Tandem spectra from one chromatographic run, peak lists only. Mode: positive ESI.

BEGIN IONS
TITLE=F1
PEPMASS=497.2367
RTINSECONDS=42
497.234 100
495.241 32
437.235 5
438.233 4
495.142 4
139.980 2
168.008 2
217.107 2
270.854 2
250.059 2
165.996 2
310.951 2
138.994 2
328.892 2
321.093 2
151.151 1
371.051 1
253.069 1
END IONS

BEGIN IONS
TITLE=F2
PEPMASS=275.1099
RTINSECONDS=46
275.111 100
217.107 13
102.068 7
193.817 7
136.007 6
143.045 6
252.060 6
121.063 5
200.057 5
232.982 5
176.979 4
132.060 4
166.090 4
226.069 3
107.066 3
END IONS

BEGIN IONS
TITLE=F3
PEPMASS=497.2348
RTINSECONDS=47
497.235 100
495.239 36
437.237 8
225.066 4
495.155 3
494.287 3
143.021 2
495.290 2
376.210 2
176.991 2
494.778 2
494.950 2
349.146 2
141.075 2
155.077 2
238.077 2
322.260 2
259.956 2
END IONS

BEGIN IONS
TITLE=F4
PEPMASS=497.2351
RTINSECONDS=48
497.235 100
495.238 25
437.232 4
417.306 2
164.994 2
123.056 2
232.124 2
495.149 2
137.030 1
112.086 1
281.174 1
371.679 1
268.111 1
249.100 1
120.953 1
334.031 1
287.148 1
369.419 1
END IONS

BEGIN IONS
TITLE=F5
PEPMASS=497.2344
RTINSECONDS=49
497.237 100
495.243 30
437.238 16
495.149 6
438.245 4
453.197 4
89.062 3
407.729 3
231.253 3
289.096 3
425.821 3
278.117 3
146.094 3
306.027 3
215.789 2
249.039 2
495.355 2
181.040 2
END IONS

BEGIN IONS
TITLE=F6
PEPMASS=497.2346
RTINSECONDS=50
497.237 100
495.242 40
495.151 7
437.230 5
277.097 3
89.059 3
233.076 2
177.111 2
334.162 2
204.096 2
439.261 2
494.777 2
201.007 2
300.938 2
388.103 2
319.163 2
414.225 2
152.084 2
END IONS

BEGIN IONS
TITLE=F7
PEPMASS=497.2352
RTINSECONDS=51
497.236 100
495.237 44
495.152 5
453.186 3
381.707 3
226.927 3
197.003 3
437.241 3
335.030 2
258.006 2
323.159 2
291.057 2
229.043 2
476.065 2
147.093 2
246.077 2
323.000 2
201.110 2
END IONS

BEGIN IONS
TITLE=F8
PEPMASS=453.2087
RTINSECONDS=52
453.207 100
451.213 56
393.208 14
451.108 7
450.240 5
193.053 4
146.096 4
180.069 4
133.102 3
434.155 3
394.218 3
215.081 3
129.053 3
153.057 3
168.997 3
169.972 3
170.038 3
170.967 3
END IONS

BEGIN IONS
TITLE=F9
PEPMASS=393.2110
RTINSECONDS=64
393.211 100
149.020 7
347.183 7
329.177 5
299.134 4
322.058 4
371.198 4
167.034 4
325.148 4
346.117 3
202.869 3
333.042 3
120.068 3
134.940 3
177.868 3
229.057 3
348.159 3
227.210 3
END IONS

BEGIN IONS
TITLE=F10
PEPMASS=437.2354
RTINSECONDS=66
437.232 100
321.127 11
306.806 9
199.159 8
137.073 7
359.254 7
292.114 7
395.979 7
331.019 7
369.071 7
186.114 6
295.008 6
415.248 6
387.942 6
163.155 6
365.337 6
221.136 5
233.016 5
END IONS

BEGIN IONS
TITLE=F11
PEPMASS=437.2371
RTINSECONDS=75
437.234 100
135.119 12
335.171 10
189.044 10
192.072 9
390.101 9
325.158 9
297.932 9
321.098 9
141.098 9
296.999 9
317.394 8
215.983 8
353.181 8
161.138 8
350.856 8
207.038 7
367.248 7
END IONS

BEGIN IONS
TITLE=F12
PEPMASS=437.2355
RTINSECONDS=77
437.240 100
374.197 16
334.909 11
351.126 10
389.215 9
435.185 9
115.990 9
138.961 9
254.067 9
279.136 8
186.044 8
272.919 8
227.085 8
291.920 8
363.235 8
178.981 7
335.164 7
421.353 7
END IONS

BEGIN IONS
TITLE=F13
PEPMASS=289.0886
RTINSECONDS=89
289.090 100
204.015 15
114.053 15
129.011 13
171.112 13
245.974 10
181.103 10
231.079 10
283.909 10
248.897 9
264.919 9
186.922 9
267.902 8
268.144 8
211.992 8
243.133 7
268.164 7
228.947 6
END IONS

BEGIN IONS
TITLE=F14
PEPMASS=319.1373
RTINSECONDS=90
319.135 100
209.006 20
109.101 16
317.220 16
144.081 15
315.084 14
170.975 14
131.970 13
255.226 12
308.072 12
165.969 11
145.079 11
162.086 11
87.040 10
295.882 10
245.874 9
275.065 9
259.045 8
END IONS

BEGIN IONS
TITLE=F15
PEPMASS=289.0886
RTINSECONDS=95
289.090 100
151.095 13
95.082 11
88.079 11
123.047 10
161.096 10
227.206 10
111.116 10
130.055 10
215.023 10
199.122 9
228.204 9
198.255 9
266.908 9
192.944 8
156.133 7
133.967 7
207.973 7
END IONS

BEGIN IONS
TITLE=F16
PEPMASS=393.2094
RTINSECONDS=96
393.211 100
149.024 8
347.190 7
337.210 4
329.179 3
311.163 3
150.995 3
301.067 3
189.035 3
221.055 2
296.066 2
327.166 2
387.922 2
328.165 2
358.191 2
368.976 2
139.019 2
267.812 2
END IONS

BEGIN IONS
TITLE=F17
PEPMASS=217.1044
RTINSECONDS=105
217.107 100
202.140 15
147.989 8
144.079 8
93.069 8
130.065 6
154.959 5
110.912 3
END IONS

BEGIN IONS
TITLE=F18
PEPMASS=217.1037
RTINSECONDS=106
217.107 100
144.077 18
88.954 11
131.072 11
132.055 9
191.060 9
154.098 6
199.094 5
END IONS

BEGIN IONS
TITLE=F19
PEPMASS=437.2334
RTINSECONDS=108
437.235 100
213.050 17
133.101 13
89.057 12
214.988 12
192.009 11
406.898 11
273.865 11
161.000 10
209.026 10
379.218 10
355.192 10
179.170 9
322.165 9
227.828 9
300.854 9
302.958 8
305.023 8
END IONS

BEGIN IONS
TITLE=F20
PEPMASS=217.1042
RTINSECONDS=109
217.105 100
197.022 21
182.011 19
153.939 18
184.222 16
173.082 15
212.142 14
133.099 13
90.948 13
176.939 11
198.188 11
205.198 11
107.084 11
128.071 9
162.005 9
211.008 8
END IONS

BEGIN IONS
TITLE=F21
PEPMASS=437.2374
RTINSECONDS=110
437.236 100
347.193 7
337.199 7
330.190 6
132.994 5
390.447 5
197.013 5
239.149 5
209.067 4
356.027 4
390.839 4
415.989 4
131.972 4
360.403 4
321.123 4
279.275 4
327.152 4
331.207 3
END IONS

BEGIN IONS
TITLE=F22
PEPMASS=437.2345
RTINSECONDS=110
437.241 100
347.217 10
201.999 8
305.116 8
380.889 7
128.892 6
341.234 6
363.203 6
107.047 6
326.957 6
379.213 6
173.012 6
435.232 6
193.912 6
365.164 6
370.214 6
196.182 5
312.989 5
END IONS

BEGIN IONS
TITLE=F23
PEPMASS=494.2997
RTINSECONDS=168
89.058 100
133.085 90
177.111 31
102.067 21
124.079 21
80.053 13
155.099 12
87.043 12
146.094 12
166.089 10
221.137 9
491.266 8
188.104 7
144.077 7
111.071 6
199.127 6
175.095 5
107.070 4
END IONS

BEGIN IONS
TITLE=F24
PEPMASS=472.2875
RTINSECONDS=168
89.058 100
133.085 63
177.111 22
102.067 21
146.094 13
80.054 13
87.043 10
155.098 8
164.105 8
124.080 7
131.069 6
144.075 6
111.071 5
117.092 5
168.112 4
469.255 4
199.131 4
221.134 4
END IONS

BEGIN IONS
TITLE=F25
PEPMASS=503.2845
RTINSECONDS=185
503.284 100
89.057 12
133.086 11
501.279 10
500.289 7
177.114 5
80.053 3
87.042 3
458.327 3
441.200 3
199.137 2
124.080 2
365.223 2
382.346 2
81.067 2
111.077 2
249.039 2
445.242 2
END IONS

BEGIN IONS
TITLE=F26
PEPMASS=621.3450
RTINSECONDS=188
621.342 100
133.085 15
89.059 13
177.110 8
619.240 6
619.327 5
102.066 4
124.080 4
561.314 4
619.275 4
210.116 4
164.106 3
559.210 3
80.056 3
419.228 3
87.042 3
156.045 3
232.129 3
END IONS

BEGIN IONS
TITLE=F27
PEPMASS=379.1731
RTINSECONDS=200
379.174 100
319.149 68
143.105 18
320.158 17
377.179 13
121.098 8
227.198 8
171.074 7
297.187 7
321.168 7
177.130 6
277.198 6
151.114 6
207.061 5
377.225 5
161.132 5
273.067 5
119.090 5
END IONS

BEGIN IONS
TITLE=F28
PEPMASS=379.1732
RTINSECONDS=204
379.173 100
319.153 52
321.165 15
177.127 11
320.154 11
121.100 6
237.148 5
169.123 5
259.131 4
261.146 3
119.087 3
91.056 3
135.118 3
241.148 2
81.069 2
178.130 2
301.163 2
133.100 2
END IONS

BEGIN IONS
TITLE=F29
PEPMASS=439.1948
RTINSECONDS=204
439.195 100
379.174 16
437.233 14
437.176 7
119.088 4
319.146 4
159.118 3
177.121 3
379.234 3
81.033 2
93.071 2
165.070 2
179.144 2
337.167 2
221.137 2
403.248 2
321.178 2
359.076 2
END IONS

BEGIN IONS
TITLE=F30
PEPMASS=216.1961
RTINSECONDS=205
216.197 100
174.185 69
156.171 6
123.026 5
192.973 5
87.042 5
175.075 5
117.060 5
95.082 4
116.961 4
151.150 4
141.091 3
119.911 3
188.069 2
END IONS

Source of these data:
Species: Homo sapiens
Acquired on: maXis
Study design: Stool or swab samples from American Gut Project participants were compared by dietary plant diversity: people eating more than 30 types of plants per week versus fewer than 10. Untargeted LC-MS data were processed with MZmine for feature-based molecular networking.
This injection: method: maXis QTOF LC-MS
Data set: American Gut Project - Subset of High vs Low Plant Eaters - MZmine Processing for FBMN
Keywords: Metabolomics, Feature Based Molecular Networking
